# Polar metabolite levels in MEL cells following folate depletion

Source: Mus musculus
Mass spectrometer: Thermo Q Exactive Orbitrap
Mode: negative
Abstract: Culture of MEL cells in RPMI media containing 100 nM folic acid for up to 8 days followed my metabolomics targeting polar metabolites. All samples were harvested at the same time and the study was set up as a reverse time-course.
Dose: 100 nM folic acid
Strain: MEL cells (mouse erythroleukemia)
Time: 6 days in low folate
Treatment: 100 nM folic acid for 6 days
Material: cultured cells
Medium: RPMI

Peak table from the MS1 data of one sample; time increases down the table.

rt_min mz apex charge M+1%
2.51 242.008 3.2e4 - -
2.51 136.017 3.1e4 - -
2.51 139.052 2.8e4 - -
2.51 135.057 2.5e4 - -
2.51 281.177 2.3e4 - -
2.53 151.041 2.4e5 1 9
2.53 179.012 8.4e4 - -
2.53 172.992 8.2e4 - -
2.53 164.036 5.0e4 - -
2.53 833.617 2.9e4 - -
2.53 111.938 2.7e4 - -
2.53 701.538 2.3e4 - -
2.56 125.901 3.9e4 - -
2.56 214.073 2.6e4 - -
2.58 211.062 4.3e4 - -
2.58 213.114 2.6e4 - -
2.60 171.013 4.9e5 1 7
2.60 180.034 3.6e4 - -
2.60 127.004 2.8e4 - -
2.60 854.599 2.5e4 - -
2.60 154.051 2.5e4 - -
2.60 177.093 2.4e4 - -
2.63 92.022 2.2e5 - -
2.63 74.991 1.8e5 - -
2.63 174.017 6.9e4 - -
2.63 355.066 5.5e4 - -
2.63 93.002 4.3e4 - -
2.63 241.073 4.2e4 - -
2.63 202.055 3.8e4 - -
2.63 151.052 3.4e4 - -
2.63 237.150 2.7e4 - -
2.63 248.024 2.2e4 - -
2.65 454.319 8.8e4 - -
2.65 172.098 6.1e4 - -
2.65 247.065 5.3e4 - -
2.65 307.156 3.4e4 - -
2.65 149.082 3.1e4 - -
2.65 156.953 3.0e4 - -
2.65 310.176 3.0e4 - -
2.65 183.067 2.7e4 - -
2.65 395.391 2.2e4 - -
2.68 310.903 1.9e5 - -
2.68 154.948 1.7e5 - -
2.68 194.941 1.4e5 - -
2.68 174.955 9.1e4 - -
2.68 233.925 7.2e4 - -
2.68 341.162 2.4e4 - -
2.68 267.144 2.3e4 - -
2.70 187.062 5.7e4 - -
2.70 201.096 3.1e4 - -
2.70 125.900 3.0e4 - -
2.73 170.997 8.7e4 - -
2.73 227.141 4.8e4 - -
2.73 128.072 3.2e4 - -
2.73 229.145 2.3e4 - -
2.75 371.061 4.6e5 1 23
2.75 134.048 4.3e5 - -
2.75 181.992 8.7e4 - -
2.75 159.030 3.7e4 - -
2.75 201.023 2.9e4 - -
2.75 204.125 2.6e4 - -
2.75 112.004 2.6e4 - -
2.75 125.025 2.5e4 - -
2.77 118.958 5.0e4 - -
2.77 296.083 4.7e4 - -
2.77 160.044 4.5e4 - -
2.77 148.041 3.9e4 - -
2.77 482.758 3.6e4 - -
2.77 959.529 3.3e4 - -
2.77 241.182 2.7e4 - -
2.77 221.104 2.6e4 - -
2.77 299.150 2.3e4 - -
2.80 204.052 9.3e4 - -
2.80 206.013 7.0e4 - -
2.80 289.094 6.3e4 - -
2.80 254.068 3.2e4 - -
2.80 86.025 3.1e4 - -
2.80 243.088 2.9e4 - -
2.82 192.067 5.7e4 - -
2.82 188.093 5.2e4 - -
2.82 807.565 2.5e4 - -
2.85 144.031 2.8e5 - -
2.85 72.009 1.1e5 - -
2.85 381.233 2.3e4 - -
2.85 229.073 2.2e4 - -
2.87 115.040 3.4e5 1 7
2.87 356.173 5.1e4 - -
2.87 220.888 3.5e4 - -
2.87 297.172 2.5e4 - -
2.87 179.057 2.4e4 - -
2.90 233.104 1.5e5 1 15
2.90 205.109 3.9e4 - -
2.90 154.015 3.6e4 - -
2.90 150.056 2.7e4 - -
2.90 234.151 2.5e4 - -
2.90 139.077 2.3e4 - -
2.90 874.625 2.2e4 - -
2.92 141.020 4.2e4 - -
2.92 460.332 3.4e4 - -
2.92 260.929 2.8e4 - -
